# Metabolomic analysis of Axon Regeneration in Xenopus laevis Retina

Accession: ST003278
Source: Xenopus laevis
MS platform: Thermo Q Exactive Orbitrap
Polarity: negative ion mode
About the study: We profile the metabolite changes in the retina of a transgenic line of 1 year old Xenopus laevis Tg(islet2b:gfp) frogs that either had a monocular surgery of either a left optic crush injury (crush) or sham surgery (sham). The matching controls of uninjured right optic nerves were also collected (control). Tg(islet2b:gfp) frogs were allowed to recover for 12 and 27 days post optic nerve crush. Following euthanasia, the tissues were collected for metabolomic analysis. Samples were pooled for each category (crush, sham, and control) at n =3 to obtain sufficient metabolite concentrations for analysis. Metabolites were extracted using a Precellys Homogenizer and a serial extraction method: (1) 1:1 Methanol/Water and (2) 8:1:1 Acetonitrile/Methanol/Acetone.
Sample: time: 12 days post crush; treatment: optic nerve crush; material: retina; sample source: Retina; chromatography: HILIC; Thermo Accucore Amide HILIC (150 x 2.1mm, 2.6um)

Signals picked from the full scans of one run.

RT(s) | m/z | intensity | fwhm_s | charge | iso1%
158 | 133.0131 | 6.0e4 | 9 | - | -
159 | 834.5086 | 3.3e5 | 18 | - | -
159 | 172.0831 | 2.9e5 | 6 | - | -
159 | 836.5232 | 1.9e5 | 18 | 1 | 68
159 | 87.7144 | 1.3e5 | 14 | - | -
160 | 91.4904 | 1.2e5 | 30 | - | -
160 | 138.0185 | 9.1e4 | 10 | - | -
161 | 135.0747 | 4.2e5 | 30 | - | -
161 | 160.0219 | 9.1e4 | 16 | - | -
162 | 117.0181 | 4.4e5 | 57 | - | -
162 | 68.9943 | 1.2e5 | 34 | - | -
163 | 158.0813 | 1.0e5 | 38 | - | -
163 | 279.0389 | 8.8e4 | 13 | - | -
165 | 206.0123 | 1.2e5 | 22 | - | -
165 | 219.0901 | 1.1e5 | 24 | - | -
165 | 138.9792 | 7.5e4 | 20 | - | -
165 | 134.0461 | 5.8e4 | 4 | - | -
166 | 172.0833 | 3.8e5 | 12 | - | -
166 | 171.0070 | 3.6e5 | 17 | - | -
166 | 289.0678 | 2.7e5 | 17 | - | -
166 | 190.0536 | 2.0e5 | 12 | - | -
166 | 327.0238 | 1.8e5 | 7 | - | -
166 | 87.7148 | 1.8e5 | 9 | - | -
166 | 173.0041 | 1.3e5 | 12 | - | -
166 | 168.9885 | 8.0e4 | 13 | - | -
166 | 164.0039 | 6.9e4 | 7 | - | -
167 | 91.0187 | 3.7e5 | 4 | - | -
167 | 90.9863 | 3.0e5 | 5 | - | -
167 | 90.9724 | 1.0e5 | 21 | - | -
168 | 172.0832 | 3.6e5 | 16 | - | -
168 | 136.0271 | 3.1e5 | 13 | - | -
168 | 156.0556 | 1.8e5 | 9 | - | -
168 | 158.9775 | 1.7e5 | 12 | - | -
168 | 87.7190 | 1.5e5 | 10 | - | -
168 | 129.0294 | 6.5e4 | 13 | - | -
169 | 94.0100 | 1.9e5 | 136 | - | -
170 | 259.8161 | 1.4e5 | 27 | - | -
170 | 790.5395 | 1.1e5 | 23 | - | -
170 | 188.8968 | 7.7e4 | 5 | - | -
170 | 83.0237 | 7.4e4 | 25 | - | -
171 | 255.8219 | 4.4e5 | 23 | - | -
171 | 144.9224 | 1.4e5 | 7 | - | -
171 | 116.9273 | 1.4e5 | 6 | - | -
171 | 134.0461 | 1.2e5 | 16 | - | -
171 | 130.0498 | 1.2e5 | 75 | - | -
171 | 209.0563 | 8.7e4 | 14 | - | -
171 | 131.0702 | 8.0e4 | 6 | - | -
171 | 134.8935 | 6.0e4 | 5 | - | -
172 | 160.8415 | 3.0e5 | 5 | - | -
172 | 327.0237 | 1.1e5 | 6 | - | -
172 | 200.8048 | 1.1e5 | 10 | - | -
173 | 73.9693 | 9.9e4 | 38 | - | -
173 | 257.0527 | 7.1e4 | 30 | - | -
173 | 392.1924 | 6.5e4 | 8 | - | -
174 | 922.5608 | 2.8e5 | 4 | - | -
174 | 209.0675 | 1.2e5 | 20 | - | -
174 | 345.1833 | 1.2e5 | 36 | - | -
174 | 259.0010 | 9.5e4 | 30 | - | -
174 | 174.0876 | 9.1e4 | 15 | - | -
174 | 133.0131 | 7.4e4 | 9 | - | -
174 | 993.3522 | 7.4e4 | 6 | - | -
175 | 218.1029 | 3.6e5 | 25 | - | -
175 | 84.0077 | 3.5e5 | 15 | - | -
175 | 156.0556 | 2.2e5 | 8 | - | -
175 | 113.9877 | 1.9e5 | 26 | - | -
175 | 325.1843 | 1.5e5 | 16 | - | -
175 | 87.7152 | 1.2e5 | 48 | - | -
175 | 381.1601 | 8.9e4 | 14 | - | -
175 | 265.1478 | 5.7e4 | 22 | - | -
177 | 212.9787 | 4.1e5 | 32 | - | -
177 | 172.0833 | 3.7e5 | 18 | - | -
177 | 165.0002 | 3.1e5 | 21 | - | -
177 | 176.8165 | 3.0e5 | 10 | - | -
177 | 210.0612 | 3.0e5 | 18 | - | -
177 | 391.1889 | 2.3e5 | 29 | - | -
177 | 192.9281 | 1.8e5 | 15 | - | -
177 | 188.9324 | 1.7e5 | 25 | - | -
177 | 186.0012 | 1.7e5 | 15 | - | -
177 | 180.8988 | 1.4e5 | 21 | - | -
177 | 123.9009 | 1.3e5 | 19 | - | -
177 | 139.0009 | 1.3e5 | 21 | - | -
177 | 157.8703 | 1.3e5 | 18 | - | -
177 | 311.1687 | 1.2e5 | 27 | - | -
177 | 835.5120 | 1.2e5 | 12 | - | -
177 | 152.9244 | 1.1e5 | 10 | - | -
177 | 164.0039 | 8.8e4 | 19 | - | -
177 | 126.9211 | 7.0e4 | 12 | - | -
177 | 182.0329 | 6.3e4 | 12 | - | -
178 | 164.8352 | 3.8e5 | 20 | - | -
178 | 241.7577 | 2.3e5 | 15 | - | -
178 | 135.9699 | 1.9e5 | 26 | - | -
178 | 209.8333 | 1.5e5 | 17 | - | -
178 | 249.9416 | 1.4e5 | 17 | - | -
178 | 145.9406 | 1.3e5 | 16 | - | -
178 | 118.0134 | 1.1e5 | 13 | - | -
178 | 245.9471 | 8.5e4 | 16 | - | -
178 | 124.9231 | 8.3e4 | 4 | - | -
179 | 117.0545 | 2.5e5 | 97 | - | -
179 | 87.7139 | 1.4e5 | 18 | - | -
179 | 178.9765 | 8.9e4 | 77 | - | -
179 | 339.1811 | 4.6e4 | 8 | - | -
179 | 155.9695 | 4.2e4 | 5 | - | -
180 | 235.9257 | 3.6e5 | 15 | - | -
180 | 111.0187 | 3.3e5 | 79 | - | -
180 | 87.7130 | 1.3e5 | 15 | - | -
180 | 137.0233 | 9.9e4 | 26 | - | -
180 | 116.9273 | 9.0e4 | 12 | - | -
181 | 207.8362 | 2.6e5 | 23 | - | -
181 | 105.9592 | 1.5e5 | 32 | - | -
181 | 236.0867 | 1.1e5 | 10 | - | -
181 | 372.1300 | 1.0e5 | 13 | - | -
181 | 336.0778 | 9.9e4 | 17 | - | -
181 | 220.0991 | 9.0e4 | 21 | - | -
181 | 344.9791 | 6.9e4 | 35 | - | -
181 | 191.8544 | 6.0e4 | 9 | - | -
182 | 189.8573 | 2.8e5 | 16 | - | -
182 | 182.9878 | 8.4e4 | 30 | - | -
183 | 172.0909 | 3.4e5 | 19 | - | -
183 | 178.8146 | 3.0e5 | 19 | - | -
183 | 205.8391 | 2.3e5 | 31 | - | -
183 | 244.9852 | 2.2e5 | 45 | - | -
183 | 258.0464 | 2.2e5 | 28 | - | -
183 | 137.0444 | 1.6e5 | 24 | - | -
183 | 386.0746 | 1.2e5 | 28 | - | -
183 | 328.1279 | 9.5e4 | 15 | - | -
183 | 190.9997 | 7.7e4 | 10 | - | -
183 | 224.8264 | 6.8e4 | 10 | - | -
183 | 125.8982 | 5.0e4 | 9 | - | -
183 | 339.1998 | 4.4e4 | 10 | - | -
184 | 172.0835 | 4.1e5 | 21 | - | -
184 | 789.4120 | 1.3e5 | 7 | - | -
184 | 160.0219 | 1.1e5 | 34 | - | -
184 | 90.9094 | 1.0e5 | 17 | - | -
184 | 381.1602 | 9.7e4 | 12 | - | -
184 | 91.0968 | 6.5e4 | 7 | - | -
185 | 162.9814 | 2.6e5 | 15 | - | -
185 | 91.0529 | 1.0e5 | 12 | - | -
185 | 87.7155 | 9.1e4 | 19 | - | -
185 | 90.9439 | 6.5e4 | 9 | - | -
185 | 91.4903 | 6.5e4 | 5 | - | -
185 | 133.0396 | 5.9e4 | 10 | - | -
186 | 169.9909 | 6.0e4 | 8 | - | -
187 | 222.8295 | 6.6e4 | 14 | - | -
187 | 181.0806 | 5.0e4 | 17 | - | -
188 | 922.5609 | 2.2e5 | 17 | 1 | 59
188 | 194.9879 | 1.4e5 | 43 | - | -
188 | 168.9885 | 1.1e5 | 55 | - | -
188 | 191.9311 | 1.0e5 | 21 | - | -
188 | 221.8001 | 6.8e4 | 9 | - | -
188 | 314.1124 | 6.8e4 | 6 | - | -
188 | 182.8960 | 6.5e4 | 6 | - | -
188 | 223.7981 | 4.3e4 | 7 | - | -
189 | 144.9908 | 1.9e5 | 19 | - | -
189 | 87.7196 | 8.7e4 | 4 | - | -
189 | 159.8685 | 7.5e4 | 12 | - | -
190 | 776.5449 | 2.3e5 | 4 | - | -
190 | 138.8590 | 1.0e5 | 20 | - | -
190 | 172.0932 | 9.6e4 | 6 | - | -
190 | 129.0294 | 8.0e4 | 21 | - | -
190 | 261.1438 | 6.8e4 | 8 | - | -
190 | 172.1104 | 6.6e4 | 7 | - | -
191 | 509.2883 | 1.5e5 | 22 | - | -
191 | 924.5752 | 1.4e5 | 9 | - | -
191 | 164.0569 | 1.1e5 | 21 | - | -
191 | 108.9344 | 1.0e5 | 17 | - | -
192 | 158.9775 | 2.2e5 | 5 | - | -
192 | 204.9435 | 1.7e5 | 21 | - | -
192 | 68.9944 | 1.5e5 | 32 | - | -
192 | 157.8714 | 1.4e5 | 16 | - | -
192 | 91.4907 | 8.2e4 | 21 | - | -
192 | 147.0289 | 6.8e4 | 13 | - | -
193 | 156.0557 | 2.8e5 | 21 | - | -
194 | 197.0310 | 2.8e5 | 18 | - | -
194 | 219.0902 | 1.2e5 | 24 | - | -
194 | 789.4249 | 1.0e5 | 12 | - | -
194 | 131.0702 | 9.0e4 | 21 | - | -
194 | 220.0998 | 8.4e4 | 8 | - | -
195 | 193.8149 | 3.9e5 | 10 | - | -
195 | 879.5954 | 1.5e5 | 12 | - | -
195 | 128.0342 | 1.2e5 | 10 | - | -
195 | 162.0413 | 1.1e5 | 16 | - | -
195 | 258.9846 | 6.4e4 | 8 | - | -
195 | 144.0655 | 5.2e4 | 8 | - | -
196 | 162.9815 | 2.9e5 | 36 | - | -
196 | 149.0446 | 1.3e5 | 6 | - | -
197 | 116.0341 | 3.0e5 | 7 | - | -
197 | 158.0814 | 7.7e4 | 6 | - | -
197 | 157.0497 | 6.4e4 | 18 | - | -
198 | 130.0134 | 9.7e4 | 30 | - | -
198 | 247.1281 | 7.2e4 | 15 | - | -
200 | 196.8107 | 1.8e5 | 15 | - | -
200 | 876.5763 | 1.2e5 | 14 | - | -
201 | 115.0025 | 7.2e4 | 16 | - | -
202 | 195.0503 | 4.3e5 | 15 | - | -
202 | 260.1404 | 3.9e5 | 35 | - | -
202 | 91.0257 | 3.2e5 | 5 | - | -
202 | 850.5611 | 2.4e5 | 16 | 1 | 71
202 | 878.5920 | 2.2e5 | 15 | - | -
202 | 90.9792 | 1.8e5 | 15 | - | -
202 | 187.0021 | 9.6e4 | 14 | - | -
